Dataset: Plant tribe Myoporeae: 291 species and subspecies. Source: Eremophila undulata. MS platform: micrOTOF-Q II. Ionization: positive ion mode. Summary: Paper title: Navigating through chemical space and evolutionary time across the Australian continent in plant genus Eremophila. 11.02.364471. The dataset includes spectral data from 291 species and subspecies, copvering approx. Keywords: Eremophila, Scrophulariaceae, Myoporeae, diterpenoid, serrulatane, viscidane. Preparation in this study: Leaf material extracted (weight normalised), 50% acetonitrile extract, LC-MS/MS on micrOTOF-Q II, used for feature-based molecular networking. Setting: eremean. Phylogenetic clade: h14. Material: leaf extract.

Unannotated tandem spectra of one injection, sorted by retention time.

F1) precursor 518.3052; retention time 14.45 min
+++ (above 20% of base peak): 184.074, 104.107 | ++ (5-20%): 86.096, 500.303, 185.077 | + (below 5%): 258.106, 105.109

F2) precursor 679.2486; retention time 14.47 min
+++ (above 20% of base peak): 661.269, 662.263, 221.077, 661.398, 331.191, 333.207, 313.180, 334.213, 531.118, 643.227, 644.234 | ++ (5-20%): 332.175, 664.290, 532.121, 245.226, 221.114

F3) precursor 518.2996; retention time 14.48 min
+++ (above 20% of base peak): 184.074, 104.107 | ++ (5-20%): 185.077, 500.317 | + (below 5%): 125.001

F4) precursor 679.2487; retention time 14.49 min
+++ (above 20% of base peak): 661.266, 662.276 | ++ (5-20%): 531.118, 333.215, 663.268, 643.247, 331.203, 221.100, 313.188, 644.238 | + (below 5%): 517.141, 532.134, 446.105, 599.511, 352.197

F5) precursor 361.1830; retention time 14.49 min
+++ (above 20% of base peak): 329.176, 207.102 | ++ (5-20%): 93.070, 301.185, 330.185, 271.132, 272.180, 191.065, 245.117 | + (below 5%): 189.095, 94.076, 359.196, 150.094, 312.128

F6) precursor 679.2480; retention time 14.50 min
+++ (above 20% of base peak): 661.266, 662.265 | ++ (5-20%): 643.251, 531.131, 663.265, 333.201 | + (below 5%): 644.319, 644.265

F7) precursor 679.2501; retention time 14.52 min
+++ (above 20% of base peak): 661.266, 662.269 | ++ (5-20%): 643.259, 531.132, 663.265, 644.258

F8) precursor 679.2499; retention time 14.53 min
+++ (above 20% of base peak): 661.265, 662.271 | ++ (5-20%): 531.130, 643.252, 663.272 | + (below 5%): 644.245

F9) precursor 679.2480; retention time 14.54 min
+++ (above 20% of base peak): 661.265, 662.267 | ++ (5-20%): 643.262, 531.128, 663.270 | + (below 5%): 644.256, 532.125

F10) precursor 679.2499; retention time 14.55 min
+++ (above 20% of base peak): 661.263, 662.266 | ++ (5-20%): 643.254, 663.277, 531.130 | + (below 5%): 644.258

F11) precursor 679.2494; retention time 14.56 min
+++ (above 20% of base peak): 661.262, 662.268 | ++ (5-20%): 531.130, 643.253, 663.268 | + (below 5%): 532.129

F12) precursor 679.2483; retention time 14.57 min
+++ (above 20% of base peak): 661.262, 662.267 | ++ (5-20%): 643.255, 531.135, 663.268 | + (below 5%): 644.247

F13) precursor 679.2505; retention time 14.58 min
+++ (above 20% of base peak): 661.265, 662.261 | ++ (5-20%): 531.128, 643.260, 663.264, 644.258

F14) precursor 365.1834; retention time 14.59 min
+++ (above 20% of base peak): 219.067, 237.074 | ++ (5-20%): 221.083, 69.070, 220.070, 203.071, 331.198, 247.132 | + (below 5%): 83.084, 247.096

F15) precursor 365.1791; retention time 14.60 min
+++ (above 20% of base peak): 219.066, 237.078 | ++ (5-20%): 220.069, 203.069, 69.068, 221.081 | + (below 5%): 179.055

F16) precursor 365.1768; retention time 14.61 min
+++ (above 20% of base peak): 219.065, 237.076 | ++ (5-20%): 220.068, 69.070, 221.078 | + (below 5%): 203.070

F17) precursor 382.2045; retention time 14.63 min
+++ (above 20% of base peak): 219.066, 237.075 | ++ (5-20%): 69.069, 220.066, 238.083, 203.059, 219.149 | + (below 5%): 179.026

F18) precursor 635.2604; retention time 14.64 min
+++ (above 20% of base peak): 505.165, 454.762, 293.198, 277.177, 347.975

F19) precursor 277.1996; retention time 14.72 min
+++ (above 20% of base peak): 93.070, 79.055, 107.086, 121.101, 81.069 | ++ (5-20%): 95.083, 91.056, 105.071, 67.054, 135.118, 109.105, 122.107, 119.085, 69.070, 133.102, 94.071, 147.126, 149.129

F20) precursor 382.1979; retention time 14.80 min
+++ (above 20% of base peak): 219.067, 237.076 | ++ (5-20%): 238.080, 69.069, 220.076 | + (below 5%): 221.077

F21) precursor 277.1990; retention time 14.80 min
+++ (above 20% of base peak): 93.069, 79.054, 121.101, 107.086, 81.069, 91.055, 67.053 | ++ (5-20%): 135.117, 95.085, 77.038, 119.085, 105.071, 133.103, 94.075, 83.085, 109.101, 149.130, 145.101

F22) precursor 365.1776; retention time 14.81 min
+++ (above 20% of base peak): 219.066 | ++ (5-20%): 237.076, 220.070, 69.070

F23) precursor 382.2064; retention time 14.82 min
+++ (above 20% of base peak): 219.068, 237.077 | ++ (5-20%): 220.070, 69.071, 238.080, 219.207 | + (below 5%): 194.124

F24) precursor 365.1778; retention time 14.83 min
+++ (above 20% of base peak): 219.066, 237.076 | ++ (5-20%): 220.070, 69.069

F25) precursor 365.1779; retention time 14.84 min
+++ (above 20% of base peak): 219.066, 237.076 | ++ (5-20%): 220.068, 69.069

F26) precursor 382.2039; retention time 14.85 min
+++ (above 20% of base peak): 219.066, 237.074 | ++ (5-20%): 220.073, 69.069, 111.111 | + (below 5%): 238.080

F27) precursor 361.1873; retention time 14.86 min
+++ (above 20% of base peak): 93.070, 207.102, 329.172, 245.119, 94.076, 231.101 | ++ (5-20%): 205.086, 121.065, 189.090, 271.134, 187.074, 91.055, 299.162, 159.082, 301.174, 232.109, 217.114, 206.093

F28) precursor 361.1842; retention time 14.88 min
+++ (above 20% of base peak): 93.071, 207.099, 231.103, 329.177 | ++ (5-20%): 245.117, 189.088, 208.103, 217.088, 205.091, 94.072, 91.052, 161.093, 359.184, 243.100, 330.177, 301.177, 121.063, 232.106

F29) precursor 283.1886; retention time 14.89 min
+++ (above 20% of base peak): 227.141, 213.127, 171.080, 241.157, 185.101, 199.111, 228.145, 215.140 | ++ (5-20%): 200.111, 254.163, 239.186, 157.064, 281.185, 186.114, 187.117, 239.139, 81.074, 83.085

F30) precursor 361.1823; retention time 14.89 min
+++ (above 20% of base peak): 93.070, 329.175, 207.102, 245.115, 231.099, 189.090 | ++ (5-20%): 301.179, 121.064, 330.179, 94.072, 271.133, 205.088, 95.050, 187.076, 299.169, 243.095, 217.089, 232.111

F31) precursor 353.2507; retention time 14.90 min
+++ (above 20% of base peak): 203.071, 221.084, 163.037, 81.073, 95.083, 204.073, 261.217 | ++ (5-20%): 315.190, 109.096, 121.102, 316.204, 67.054, 207.070, 222.075, 189.061, 93.071, 181.052, 123.119

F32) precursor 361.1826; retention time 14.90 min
+++ (above 20% of base peak): 93.070, 329.175, 207.103, 231.103, 245.116 | ++ (5-20%): 301.178, 121.065, 189.091, 330.181, 217.087, 94.073, 271.132, 95.051, 205.088, 187.073, 208.102, 232.109, 81.070

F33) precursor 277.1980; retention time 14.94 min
+++ (above 20% of base peak): 93.070, 79.054, 107.086, 121.102, 95.084, 91.054, 135.117, 81.070, 67.054 | ++ (5-20%): 77.038, 105.069, 83.084, 119.085, 133.106, 94.074, 80.058, 149.133, 147.117

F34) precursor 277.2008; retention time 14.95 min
+++ (above 20% of base peak): 93.069, 79.055, 121.101, 81.070, 107.084, 91.054 | ++ (5-20%): 67.053, 95.084, 109.099, 135.117, 77.038, 105.071, 69.068, 149.133, 119.086, 94.072, 83.086, 147.122

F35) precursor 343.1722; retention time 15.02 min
+++ (above 20% of base peak): 233.117, 201.092, 213.091, 191.073, 311.164 | ++ (5-20%): 283.169, 245.121, 205.089, 187.076, 234.129, 219.103, 159.042, 185.093, 185.063, 217.080, 203.074, 214.093, 199.072

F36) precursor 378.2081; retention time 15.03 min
+++ (above 20% of base peak): 233.116, 219.100 | ++ (5-20%): 234.120, 205.087, 329.171, 311.167, 245.119, 191.071, 213.097, 201.085, 283.204, 201.118, 267.172, 231.102, 376.273, 284.171, 203.064 | + (below 5%): 177.058

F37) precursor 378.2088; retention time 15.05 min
+++ (above 20% of base peak): 233.116, 219.101, 234.120 | ++ (5-20%): 245.114, 220.108, 205.086, 311.164, 232.102, 231.100, 376.262, 213.091, 191.067, 284.184, 283.165, 201.093, 217.087 | + (below 5%): 255.169, 187.073

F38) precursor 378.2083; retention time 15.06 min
+++ (above 20% of base peak): 233.118, 219.103 | ++ (5-20%): 234.120, 245.119, 201.094, 191.073, 283.164, 213.091, 376.263, 205.088, 311.171, 220.100, 109.100 | + (below 5%): 329.174, 283.203, 259.135

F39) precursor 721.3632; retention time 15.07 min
+++ (above 20% of base peak): 233.118, 361.202, 343.193, 344.196, 362.202 | ++ (5-20%): 234.117, 329.172, 219.107, 347.185, 315.190, 203.089 | + (below 5%): 301.196

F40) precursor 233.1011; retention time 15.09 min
+++ (above 20% of base peak): 201.092, 159.043, 173.097 | ++ (5-20%): 159.086, 202.097, 147.077, 158.073, 186.064, 119.087, 145.104, 141.035, 132.057, 172.069, 191.065, 173.057, 144.057, 107.058, 145.064

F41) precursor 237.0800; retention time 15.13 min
+++ (above 20% of base peak): 219.065 | ++ (5-20%): 220.067, 173.060, 121.064, 145.065, 237.079, 105.071, 95.086 | + (below 5%): 132.061, 151.079

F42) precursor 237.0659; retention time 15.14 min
+++ (above 20% of base peak): 219.064 | ++ (5-20%): 220.069, 123.079, 173.056, 237.069, 121.065, 117.071, 151.077, 191.067, 145.060, 204.046 | + (below 5%): 105.072, 95.089

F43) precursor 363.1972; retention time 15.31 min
+++ (above 20% of base peak): 219.101, 219.065, 187.075, 205.086 | ++ (5-20%): 237.076, 233.120, 285.183, 191.069, 220.102, 261.144

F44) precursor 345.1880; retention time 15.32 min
+++ (above 20% of base peak): 219.104, 187.075, 205.088, 159.080, 220.109 | ++ (5-20%): 188.081, 191.069, 233.115, 229.122, 203.067, 201.087, 175.115, 160.086, 173.061, 161.084, 165.056, 285.189, 202.120

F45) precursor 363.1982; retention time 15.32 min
+++ (above 20% of base peak): 219.100, 219.070, 205.086, 187.075 | ++ (5-20%): 237.079, 220.101, 69.070, 233.119, 191.070, 285.186, 313.183 | + (below 5%): 285.222, 261.141

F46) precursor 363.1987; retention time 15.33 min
+++ (above 20% of base peak): 219.101, 219.068, 187.076, 205.087 | ++ (5-20%): 237.076, 220.107, 233.120, 285.188, 69.071, 313.179, 261.151, 191.070

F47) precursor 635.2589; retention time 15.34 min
+++ (above 20% of base peak): 439.307, 465.131

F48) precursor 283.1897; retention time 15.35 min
+++ (above 20% of base peak): 227.144, 215.142, 228.147, 185.096, 199.108, 241.162 | ++ (5-20%): 213.132, 214.131, 201.125, 231.855, 242.167, 186.102, 281.179

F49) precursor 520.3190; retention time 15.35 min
+++ (above 20% of base peak): 184.072, 104.107 | ++ (5-20%): 86.095, 185.075 | + (below 5%): 503.337

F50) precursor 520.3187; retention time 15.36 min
+++ (above 20% of base peak): 184.072, 104.107 | ++ (5-20%): 502.342 | + (below 5%): 86.099

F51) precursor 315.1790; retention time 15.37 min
+++ (above 20% of base peak): 161.097, 189.093, 81.069, 159.080, 171.080, 133.063 | ++ (5-20%): 147.079, 203.108, 187.076, 199.112, 187.106, 201.121, 213.128, 109.102, 158.071, 269.191, 175.073, 162.098

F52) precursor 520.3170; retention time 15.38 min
+++ (above 20% of base peak): 184.073, 104.108 | ++ (5-20%): 502.314 | + (below 5%): 185.085, 502.359, 258.108

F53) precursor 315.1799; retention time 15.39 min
+++ (above 20% of base peak): 161.097, 189.090, 81.069, 159.079, 213.128, 109.100, 133.064, 147.078, 171.081, 162.100 | ++ (5-20%): 145.066, 199.109, 173.095, 215.107, 175.073, 187.113, 95.086, 269.195

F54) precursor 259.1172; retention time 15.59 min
+++ (above 20% of base peak): 241.122, 159.079, 173.097, 213.124, 145.064, 203.069, 217.087, 171.081, 199.075 | ++ (5-20%): 215.146, 242.123, 199.106, 160.088, 185.055, 158.071, 185.095, 155.082, 144.055

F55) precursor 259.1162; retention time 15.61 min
+++ (above 20% of base peak): 241.124, 173.096, 159.082, 213.128, 203.069, 215.139, 199.079, 171.082 | ++ (5-20%): 217.084, 145.064, 185.060, 189.054, 199.111, 185.096, 144.058, 242.123, 145.098, 198.102

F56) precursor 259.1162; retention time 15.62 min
+++ (above 20% of base peak): 241.121, 173.098, 213.126, 159.079, 171.082, 145.064, 199.074 | ++ (5-20%): 203.069, 215.140, 199.105, 242.123, 217.085, 160.083, 158.073, 185.063, 131.086, 185.090, 157.064

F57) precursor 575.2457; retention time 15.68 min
+++ (above 20% of base peak): 575.267 | ++ (5-20%): 574.379

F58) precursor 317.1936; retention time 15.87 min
+++ (above 20% of base peak): 191.106, 177.092, 173.094, 151.075, 205.122, 137.059, 159.081, 192.110, 109.101 | ++ (5-20%): 243.139, 81.069, 71.047, 95.086, 145.104, 178.091, 67.052, 143.087, 189.094

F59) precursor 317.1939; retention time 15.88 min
+++ (above 20% of base peak): 191.108, 177.093, 173.097, 151.077, 205.121 | ++ (5-20%): 159.081, 81.069, 109.102, 192.111, 205.150, 71.048, 137.063, 97.064, 131.084, 145.102, 174.100, 171.081, 67.057

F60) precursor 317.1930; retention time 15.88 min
+++ (above 20% of base peak): 191.108, 177.092, 173.096, 151.073, 192.110 | ++ (5-20%): 205.121, 159.080, 137.061, 174.094, 171.079, 81.070, 219.136, 97.065, 217.124, 71.048, 67.051, 131.086, 69.067
